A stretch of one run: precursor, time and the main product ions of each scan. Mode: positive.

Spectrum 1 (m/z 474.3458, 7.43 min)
[176.147,65]
[217.163,98]
[229.176,126]
[251.186,97]
[263.147,70]
[274.216,41]
[275.072,66]
[277.159,560]
[278.168,64]
[278.197,49]
[279.156,54]
[287.123,85]
[287.967,70]
[295.173,999]
[296.173,85]
[297.173,65]
[301.215,71]
[317.104,82]
[318.154,60]
[325.221,75]
[335.069,45]
[339.107,48]
[350.159,119]
[359.199,65]
[363.743,86]
[375.920,59]
[389.029,33]
[399.295,39]
[413.186,84]
[425.991,47]
[435.180,63]
[441.068,50]
[453.064,80]
[472.449,73]

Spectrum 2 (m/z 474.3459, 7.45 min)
[227.136,71]
[229.064,89]
[244.106,158]
[245.127,87]
[270.065,153]
[277.168,153]
[278.163,190]
[295.173,999]
[295.210,82]
[296.173,113]
[305.214,48]
[305.247,110]
[314.723,160]
[319.108,81]
[319.202,64]
[328.993,132]
[342.022,71]
[344.226,79]
[350.145,130]
[353.217,147]
[359.194,71]
[360.168,142]
[373.178,56]
[378.920,85]
[379.302,150]
[381.301,79]
[418.214,135]
[433.199,58]
[439.324,55]
[440.310,103]
[457.208,85]
[457.273,87]
[471.297,90]
[471.387,111]
[472.074,90]
[472.256,89]

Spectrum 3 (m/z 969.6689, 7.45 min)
[197.952,16]
[251.185,14]
[264.976,13]
[282.977,10]
[284.259,16]
[313.111,18]
[319.159,13]
[321.162,13]
[333.184,15]
[353.287,14]
[444.290,10]
[462.338,12]
[479.263,10]
[503.141,11]
[514.267,11]
[538.255,13]
[538.785,11]
[550.261,17]
[555.152,11]
[627.015,14]
[651.421,14]
[667.379,11]
[673.392,10]
[722.923,10]
[740.026,13]
[779.407,13]
[795.283,13]
[802.109,15]
[809.852,12]
[812.856,16]
[920.102,12]
[921.362,12]
[922.003,12]
[937.447,11]
[967.672,15]
[969.670,999]

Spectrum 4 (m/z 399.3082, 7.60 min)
[223.062,49]
[240.103,42]
[241.050,49]
[248.007,50]
[258.044,50]
[283.265,65]
[299.187,62]
[309.127,44]
[310.134,48]
[311.144,33]
[313.147,39]
[319.200,63]
[337.204,62]
[341.173,290]
[346.272,61]
[354.241,62]
[357.149,213]
[358.154,115]
[359.184,322]
[360.187,82]
[361.185,66]
[365.165,22]
[375.159,38]
[377.197,60]
[378.221,55]
[379.185,42]
[379.213,52]
[381.319,32]
[387.168,39]
[397.371,37]
[399.307,999]

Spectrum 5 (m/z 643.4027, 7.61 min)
[229.186,31]
[270.184,31]
[291.259,37]
[306.212,37]
[325.199,31]
[338.111,31]
[341.177,620]
[341.242,55]
[342.185,190]
[343.136,34]
[355.222,34]
[359.188,999]
[360.192,219]
[377.198,462]
[378.198,58]
[388.192,32]
[399.153,38]
[406.710,41]
[437.227,56]
[513.257,31]
[561.816,31]
[639.873,39]
[640.347,34]
[641.258,34]
[641.401,69]
[643.402,58]

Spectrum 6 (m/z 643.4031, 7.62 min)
[262.140,31]
[281.234,37]
[293.194,34]
[295.173,40]
[297.286,32]
[311.250,31]
[337.086,39]
[338.240,51]
[341.177,477]
[342.178,176]
[359.190,999]
[360.190,133]
[361.190,35]
[361.224,35]
[369.166,33]
[377.200,250]
[377.251,62]
[379.319,50]
[399.247,45]
[441.116,45]
[464.962,52]
[500.231,32]
[507.330,35]
[510.353,32]
[626.862,34]

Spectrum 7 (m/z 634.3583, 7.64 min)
[183.115,79]
[197.131,102]
[203.164,80]
[205.118,75]
[206.122,90]
[232.142,128]
[233.155,100]
[237.117,84]
[250.181,76]
[260.164,363]
[261.162,224]
[287.007,89]
[295.179,79]
[300.123,120]
[313.213,79]
[316.151,94]
[320.188,97]
[326.209,88]
[327.227,151]
[330.207,124]
[333.290,81]
[335.172,119]
[388.732,103]
[447.178,79]
[463.257,97]
[514.293,101]
[514.322,150]
[515.341,91]
[531.842,94]
[535.030,84]
[549.001,116]
[574.336,345]
[575.326,90]
[576.325,76]
[629.110,80]
[634.358,999]

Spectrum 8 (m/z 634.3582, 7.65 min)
[177.077,146]
[184.084,188]
[216.176,137]
[232.164,137]
[233.159,207]
[245.113,181]
[248.158,124]
[261.175,177]
[279.180,155]
[297.157,236]
[297.283,188]
[309.277,270]
[320.183,127]
[325.212,218]
[327.230,233]
[328.230,140]
[337.177,131]
[346.204,131]
[347.185,246]
[357.145,194]
[359.145,210]
[378.211,185]
[437.284,131]
[447.322,135]
[449.192,124]
[451.205,170]
[462.207,292]
[484.922,179]
[494.739,186]
[514.327,264]
[536.363,144]
[572.331,153]
[574.342,764]
[575.330,140]
[632.486,201]
[634.360,999]

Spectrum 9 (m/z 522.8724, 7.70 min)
[234.146,268]
[255.160,241]
[272.167,292]
[273.105,351]
[281.165,300]
[281.247,292]
[306.209,241]
[309.182,363]
[310.196,336]
[318.190,292]
[320.975,241]
[331.210,758]
[340.862,351]
[356.225,328]
[371.232,261]
[377.235,304]
[389.251,999]
[390.250,580]
[395.173,407]
[398.253,257]
[430.302,336]
[434.286,261]
[447.282,738]
[462.313,273]
[463.281,253]
[496.378,273]
[501.323,422]
[502.335,261]
[505.322,367]
[506.339,351]
[506.810,253]
[520.283,241]

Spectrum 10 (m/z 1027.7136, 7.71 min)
[184.074,24]
[299.178,26]
[323.222,28]
[336.191,19]
[392.823,19]
[395.136,25]
[429.264,27]
[435.202,19]
[452.315,22]
[459.182,27]
[493.271,20]
[502.771,18]
[507.277,20]
[508.258,38]
[519.269,19]
[539.263,19]
[540.176,20]
[545.448,23]
[570.812,23]
[599.480,24]
[601.365,23]
[603.961,18]
[658.365,19]
[661.944,18]
[680.192,18]
[691.674,19]
[711.326,21]
[746.369,27]
[754.287,31]
[769.211,20]
[843.030,21]
[920.234,24]
[965.573,18]
[984.602,20]
[988.861,33]
[1027.705,999]

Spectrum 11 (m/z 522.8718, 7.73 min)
[176.138,274]
[184.073,321]
[192.156,209]
[223.099,157]
[225.124,197]
[303.178,197]
[307.173,164]
[310.691,218]
[313.196,162]
[314.207,378]
[336.207,174]
[367.168,150]
[377.225,244]
[387.223,157]
[389.257,999]
[390.253,204]
[395.481,260]
[396.085,270]
[417.036,190]
[425.147,209]
[429.117,178]
[447.290,328]
[448.305,478]
[453.955,159]
[465.140,159]
[465.316,225]
[478.347,150]
[479.031,211]
[484.341,162]
[489.333,162]
[493.314,237]
[493.400,159]
[505.327,436]
[520.276,176]
[520.337,152]
[521.306,223]

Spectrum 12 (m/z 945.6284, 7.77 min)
[182.098,79]
[184.074,75]
[341.177,255]
[342.179,74]
[347.194,90]
[359.189,498]
[359.242,90]
[360.190,145]
[363.175,84]
[377.201,535]
[378.209,141]
[391.237,129]
[443.280,70]
[447.293,86]
[449.307,101]
[481.280,173]
[483.331,110]
[497.281,160]
[497.330,89]
[501.354,70]
[527.823,92]
[632.723,92]
[641.382,135]
[642.366,109]
[643.400,999]
[644.404,609]
[645.421,228]
[649.418,86]
[661.413,940]
[662.429,157]
[679.428,99]
[680.432,125]
[682.432,102]
[757.408,74]
[873.382,109]
[943.990,120]

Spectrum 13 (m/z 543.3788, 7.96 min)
[193.042,130]
[193.141,107]
[211.116,100]
[233.173,111]
[255.166,124]
[273.199,96]
[274.165,98]
[276.203,92]
[284.271,130]
[293.104,109]
[295.172,187]
[305.250,137]
[307.195,110]
[309.222,228]
[313.209,229]
[331.210,721]
[345.098,98]
[362.027,140]
[371.241,236]
[389.199,130]
[389.246,534]
[390.246,261]
[413.270,122]
[425.275,162]
[425.311,98]
[429.282,289]
[445.286,300]
[446.287,92]
[447.292,829]
[487.323,126]
[505.334,999]
[541.196,124]

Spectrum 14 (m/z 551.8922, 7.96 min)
[175.132,654]
[184.077,277]
[233.173,479]
[273.171,250]
[273.217,277]
[281.176,431]
[283.266,197]
[289.162,226]
[313.194,215]
[331.211,735]
[340.322,207]
[367.210,256]
[387.239,242]
[388.115,226]
[389.248,999]
[429.275,207]
[439.342,237]
[447.286,399]
[448.290,436]
[459.043,202]
[459.234,264]
[471.331,207]
[489.232,199]
[503.315,425]
[505.331,649]
[506.336,469]
[512.368,259]
[513.144,210]
[515.272,224]
[549.349,221]
[550.355,304]

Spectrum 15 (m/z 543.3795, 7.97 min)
[216.140,121]
[219.043,103]
[224.103,115]
[233.177,178]
[237.148,90]
[251.182,101]
[255.149,147]
[261.034,113]
[266.140,84]
[268.165,92]
[283.261,84]
[291.222,100]
[304.258,92]
[313.204,249]
[319.259,101]
[320.200,116]
[321.224,103]
[331.211,303]
[367.275,91]
[371.245,123]
[389.252,999]
[390.254,363]
[416.275,87]
[427.176,90]
[445.280,152]
[447.294,620]
[447.351,129]
[448.289,270]
[483.284,216]
[487.024,87]
[487.331,134]
[505.339,716]
[506.352,146]
[507.138,108]
[508.353,97]
[543.377,100]

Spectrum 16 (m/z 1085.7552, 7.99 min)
[225.112,25]
[309.226,21]
[423.290,27]
[456.263,26]
[477.304,20]
[480.308,20]
[481.307,44]
[482.291,21]
[483.290,26]
[512.340,20]
[515.277,26]
[582.298,32]
[613.048,31]
[623.062,25]
[623.266,21]
[624.397,21]
[625.358,23]
[625.488,20]
[626.264,21]
[642.929,22]
[647.607,21]
[666.644,100]
[667.643,56]
[685.651,21]
[704.642,30]
[747.508,21]
[773.086,34]
[781.569,45]
[839.490,26]
[850.418,23]
[863.002,21]
[870.436,21]
[994.435,25]
[1013.064,25]
[1040.767,35]
[1085.753,999]

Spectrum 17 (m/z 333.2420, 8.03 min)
[185.131,52]
[195.088,222]
[196.127,80]
[215.142,80]
[224.127,999]
[227.137,85]
[231.142,61]
[249.162,69]
[266.706,55]
[289.132,87]
[299.196,137]
[331.206,145]

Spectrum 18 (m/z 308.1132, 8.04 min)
[166.999,123]
[167.993,591]
[168.026,214]
[168.996,101]
[169.987,212]
[209.191,70]
[210.003,59]
[211.111,93]
[218.865,90]
[221.888,85]
[238.095,90]
[253.119,102]
[272.035,57]
[278.125,118]
[308.114,999]

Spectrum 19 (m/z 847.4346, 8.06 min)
[274.175,10]
[309.286,7]
[315.279,7]
[329.085,7]
[351.221,8]
[375.171,8]
[386.228,8]
[387.181,12]
[388.221,8]
[398.072,8]
[409.089,8]
[417.060,8]
[451.315,10]
[481.209,7]
[481.290,37]
[482.287,20]
[489.314,6]
[493.298,9]
[498.348,8]
[502.347,6]
[511.125,8]
[533.328,7]
[543.272,7]
[561.269,6]
[575.510,6]
[589.249,9]
[620.963,9]
[655.360,7]
[760.475,6]
[785.468,8]
[791.567,10]
[808.001,208]
[809.004,30]
[844.557,8]
[847.435,999]

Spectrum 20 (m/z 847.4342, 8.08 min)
[283.020,38]
[294.159,45]
[321.963,48]
[337.308,40]
[339.192,35]
[369.187,45]
[372.287,41]
[392.282,40]
[416.163,34]
[421.189,38]
[421.344,41]
[526.107,42]
[589.524,43]
[590.352,33]
[592.344,42]
[593.342,48]
[599.500,58]
[603.543,35]
[642.896,34]
[649.362,38]
[654.619,68]
[666.629,53]
[673.334,54]
[676.293,42]
[716.328,38]
[723.343,40]
[759.091,63]
[766.469,41]
[787.962,55]
[801.540,45]
[808.013,999]
[809.007,138]
[809.463,41]
[833.276,46]
[845.552,59]
[847.430,707]

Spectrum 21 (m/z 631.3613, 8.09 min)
[175.072,20]
[211.162,13]
[229.129,13]
[285.224,21]
[287.199,14]
[312.305,9]
[314.173,11]
[321.232,20]
[323.193,8]
[329.859,15]
[331.179,14]
[331.240,8]
[336.174,12]
[343.184,14]
[343.214,17]
[360.045,13]
[383.168,13]
[399.222,13]
[403.157,11]
[467.269,16]
[482.307,22]
[483.274,12]
[507.250,12]
[511.211,17]
[545.280,10]
[553.267,11]
[563.278,16]
[571.334,14]
[572.433,8]
[583.366,13]
[611.366,15]
[613.490,12]
[616.288,24]
[629.431,10]
[629.752,13]
[631.360,999]

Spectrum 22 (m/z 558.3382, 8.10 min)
[175.147,78]
[179.130,97]
[187.194,52]
[194.108,88]
[199.156,69]
[205.157,77]
[225.128,70]
[239.145,674]
[240.156,87]
[254.074,95]
[277.144,127]
[303.155,85]
[305.246,164]
[325.205,60]
[341.318,77]
[342.161,65]
[343.202,999]
[344.209,140]
[345.212,202]
[365.194,59]
[377.305,64]
[393.302,57]
[467.220,85]
[499.358,65]
[554.875,100]
[555.294,98]

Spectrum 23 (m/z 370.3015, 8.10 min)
[173.138,284]
[173.853,160]
[199.968,519]
[200.963,466]
[213.164,311]
[223.135,333]
[225.153,355]
[228.193,382]
[241.162,275]
[260.021,306]
[266.285,599]
[282.277,257]
[283.281,293]
[294.277,302]
[296.294,444]
[301.236,337]
[303.274,186]
[310.314,302]
[312.292,613]
[316.089,280]
[324.277,533]
[326.294,240]
[334.178,297]
[337.204,999]
[338.267,377]
[340.296,337]
[341.200,311]
[342.223,182]

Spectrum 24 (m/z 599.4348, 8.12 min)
[319.194,286]
[320.203,65]
[321.232,42]
[337.206,999]
[338.207,178]
[355.215,176]

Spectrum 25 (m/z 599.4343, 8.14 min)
[319.194,392]
[320.191,43]
[321.225,77]
[337.205,999]
[338.211,152]
[339.238,37]
[355.216,129]
[356.220,70]

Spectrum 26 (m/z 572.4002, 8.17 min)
[186.127,133]
[251.125,210]
[255.152,146]
[266.105,135]
[266.140,316]
[267.135,126]
[290.142,171]
[291.158,202]
[308.946,132]
[312.295,126]
[313.198,297]
[331.215,199]
[367.183,144]
[368.354,544]
[369.354,190]
[369.430,189]
[370.363,186]
[371.261,126]
[378.275,168]
[389.250,568]
[390.249,248]
[429.286,223]
[445.273,200]
[447.292,999]
[449.295,232]
[451.308,223]
[487.322,175]
[505.336,519]
[506.337,171]
[521.301,136]
[531.301,136]
[563.376,759]
[564.369,177]
[569.454,148]
[569.851,135]
[570.398,157]

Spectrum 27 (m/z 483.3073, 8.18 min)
[203.143,33]
[226.043,62]
[280.235,39]
[297.223,44]
[302.292,39]
[305.244,39]
[321.230,47]
[323.066,29]
[337.188,27]
[338.346,51]
[339.224,42]
[340.219,40]
[343.244,47]
[354.372,18]
[355.030,17]
[355.210,39]
[356.907,29]
[357.241,552]
[358.149,22]
[358.244,198]
[372.224,30]
[375.252,76]
[391.806,18]
[436.210,20]
[447.285,86]
[448.284,42]
[448.316,68]
[466.343,30]
[483.308,999]

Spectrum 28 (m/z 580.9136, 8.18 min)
[166.128,258]
[193.129,268]
[197.113,222]
[233.172,341]
[250.143,235]
[259.248,241]
[282.159,354]
[310.136,235]
[327.224,374]
[341.346,248]
[354.183,238]
[358.305,215]
[366.325,232]
[372.249,294]
[389.252,761]
[390.259,592]
[409.304,205]
[445.295,493]
[447.292,830]
[448.300,480]
[488.217,202]
[488.249,215]
[488.995,291]
[498.356,218]
[500.156,241]
[503.306,288]
[505.329,999]
[521.312,225]
[522.337,218]
[527.290,215]
[538.316,215]
[545.364,331]
[563.364,344]
[575.501,278]
[577.375,218]

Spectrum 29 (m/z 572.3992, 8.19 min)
[197.111,101]
[217.189,98]
[229.158,100]
[233.175,247]
[263.250,117]
[266.141,436]
[268.160,113]
[274.163,98]
[291.154,213]
[293.172,123]
[293.968,126]
[310.019,104]
[331.204,259]
[332.211,130]
[358.211,97]
[369.355,185]
[371.235,226]
[371.305,120]
[387.245,142]
[389.249,999]
[390.259,276]
[424.272,97]
[426.306,119]
[433.369,99]
[447.297,903]
[448.291,317]
[487.317,116]
[487.344,148]
[503.311,130]
[505.337,658]
[506.337,451]
[520.320,110]
[561.363,152]
[563.378,647]
[564.374,137]
[570.460,289]

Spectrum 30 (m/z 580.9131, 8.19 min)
[179.993,94]
[221.089,87]
[233.176,282]
[240.062,88]
[272.134,73]
[278.152,85]
[313.196,236]
[325.279,82]
[331.211,165]
[332.212,90]
[368.236,156]
[381.151,77]
[389.249,405]
[390.261,195]
[421.256,150]
[429.281,112]
[447.292,999]
[448.307,123]
[481.367,73]
[497.281,74]
[503.313,197]
[505.336,167]
[506.337,187]
[507.335,94]
[546.363,82]
[555.353,74]
[563.379,343]
[564.384,72]
[578.365,85]

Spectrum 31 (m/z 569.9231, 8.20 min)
[215.120,115]
[233.173,296]
[234.188,105]
[284.131,120]
[291.216,96]
[311.299,115]
[313.199,335]
[319.893,97]
[328.328,110]
[331.216,355]
[363.214,98]
[368.351,999]
[368.391,107]
[369.361,562]
[371.247,183]
[389.250,466]
[429.283,131]
[430.282,97]
[445.277,253]
[446.303,123]
[447.297,480]
[448.299,165]
[451.305,220]
[453.966,96]
[470.325,130]
[483.254,122]
[488.979,111]
[499.276,96]
[503.320,173]
[505.334,548]
[509.320,156]
[534.231,95]
[561.365,150]
[563.382,393]
[564.376,285]
[568.414,272]

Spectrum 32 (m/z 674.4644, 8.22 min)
[173.065,33]
[215.181,40]
[219.172,39]
[219.193,47]
[245.232,32]
[263.244,33]
[267.122,999]
[268.129,78]
[269.144,44]
[323.183,854]
[323.258,38]
[324.185,223]
[335.159,36]
[350.177,42]
[379.242,84]
[415.109,37]
[415.175,330]
[416.179,95]
[417.180,42]
[433.184,376]
[434.190,101]
[435.195,40]
[436.297,35]
[453.273,36]
[471.235,349]
[472.243,110]
[489.255,59]
[490.252,53]
[527.299,481]
[528.303,73]
[529.310,58]
[530.304,31]
[575.502,93]
[613.324,34]
[649.903,32]
[671.420,44]

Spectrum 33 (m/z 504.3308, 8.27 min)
[173.132,137]
[197.082,208]
[199.098,122]
[209.081,119]
[223.141,75]
[236.128,113]
[247.139,88]
[247.203,179]
[255.145,149]
[259.206,91]
[277.765,45]
[290.172,118]
[300.052,155]
[318.131,72]
[321.211,73]
[325.214,146]
[332.180,64]
[388.257,87]
[392.205,464]
[393.205,69]
[394.198,66]
[444.292,54]
[444.320,75]
[445.319,72]
[450.148,61]
[451.152,73]
[483.243,97]
[501.307,119]
[502.331,130]
[502.400,73]
[504.324,999]

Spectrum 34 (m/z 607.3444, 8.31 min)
[176.111,13]
[239.142,14]
[253.147,10]
[265.121,13]
[274.951,10]
[279.138,9]
[293.210,10]
[297.172,13]
[302.185,10]
[303.263,9]
[309.272,11]
[330.179,9]
[340.075,9]
[346.021,9]
[379.181,17]
[380.175,17]
[401.296,10]
[406.189,19]
[412.151,10]
[429.285,12]
[435.198,8]
[479.278,13]
[482.904,6]
[504.325,7]
[508.306,7]
[518.373,15]
[527.385,8]
[549.058,7]
[551.328,9]
[563.317,11]
[591.380,10]
[601.999,7]
[604.904,14]
[605.361,16]
[605.418,10]
[607.344,999]

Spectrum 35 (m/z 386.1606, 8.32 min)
[167.993,219]
[187.147,73]
[194.076,76]
[211.171,82]
[226.166,58]
[229.196,60]
[243.179,50]
[247.042,73]
[260.021,999]
[260.203,107]
[261.029,151]
[268.079,54]
[280.104,84]
[294.068,63]
[302.239,66]
[303.197,71]
[332.095,63]
[342.174,75]
[384.330,184]
[386.160,489]

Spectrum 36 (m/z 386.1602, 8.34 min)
[167.995,129]
[173.128,225]
[180.062,192]
[187.146,319]
[188.150,72]
[196.155,83]
[201.157,83]
[208.031,81]
[210.182,125]
[225.028,90]
[225.162,95]
[226.170,90]
[227.180,91]
[230.197,55]
[238.215,141]
[243.166,139]
[244.169,88]
[245.076,72]
[246.222,74]
[254.049,76]
[259.984,96]
[260.021,999]
[262.200,113]
[262.855,53]
[267.216,195]
[268.209,95]
[285.107,59]
[285.220,179]
[290.952,53]
[309.287,52]
[332.068,118]
[341.682,54]
[342.743,73]
[384.326,292]
[384.404,119]
[386.161,669]

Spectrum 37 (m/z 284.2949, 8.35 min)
[183.114,65]
[185.135,89]
[201.154,69]
[204.144,36]
[227.175,46]
[242.244,58]
[257.261,58]
[265.070,61]
[282.140,46]
[282.221,117]
[284.293,999]

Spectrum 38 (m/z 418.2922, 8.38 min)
[182.074,41]
[182.994,60]
[197.056,67]
[198.095,57]
[221.053,48]
[225.043,56]
[237.120,50]
[237.158,46]
[239.064,57]
[253.191,46]
[260.022,137]
[269.138,55]
[270.043,46]
[274.043,38]
[286.042,166]
[290.132,39]
[291.060,78]
[298.980,45]
[304.147,84]
[306.164,295]
[306.211,62]
[307.173,36]
[314.261,38]
[316.083,34]
[326.036,40]
[326.245,44]
[335.166,67]
[351.157,65]
[357.297,55]
[359.233,34]
[363.226,35]
[364.078,164]
[366.095,58]
[416.280,62]
[416.378,55]
[418.293,999]

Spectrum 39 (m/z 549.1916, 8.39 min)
[167.994,371]
[172.049,162]
[182.114,126]
[184.048,176]
[185.044,102]
[186.045,131]
[210.061,192]
[224.018,422]
[225.020,83]
[228.068,578]
[244.983,66]
[257.149,94]
[295.193,132]
[302.186,77]
[318.273,101]
[328.991,80]
[336.211,107]
[341.300,85]
[349.186,129]
[355.226,179]
[376.771,63]
[377.044,263]
[379.041,113]
[382.936,98]
[395.056,999]
[396.052,329]
[397.053,146]
[447.288,61]
[454.924,109]
[465.235,156]
[493.326,85]
[494.243,77]
[504.446,61]
[515.376,156]
[523.945,72]
[532.397,113]

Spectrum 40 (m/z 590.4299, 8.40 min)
[177.061,91]
[177.083,86]
[192.080,110]
[203.112,90]
[216.104,116]
[216.134,78]
[233.174,138]
[234.147,135]
[244.132,177]
[262.143,144]
[280.154,384]
[291.221,118]
[319.190,199]
[320.246,86]
[355.230,166]
[415.223,135]
[418.218,91]
[419.227,182]
[428.265,111]
[459.193,90]
[470.316,156]
[474.288,151]
[478.236,96]
[497.223,89]
[510.273,115]
[528.324,136]
[530.339,999]
[531.349,281]
[535.306,83]
[536.989,97]
[555.064,96]
[569.359,109]
[587.407,96]
[588.297,95]
[588.352,232]
[588.435,116]

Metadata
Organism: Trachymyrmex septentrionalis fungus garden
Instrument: maXis
Sample: method: C18 reversed phase, ESI, maXis Q-TOF; material: fungus garden; extract: dichloromethane/methanol
Project: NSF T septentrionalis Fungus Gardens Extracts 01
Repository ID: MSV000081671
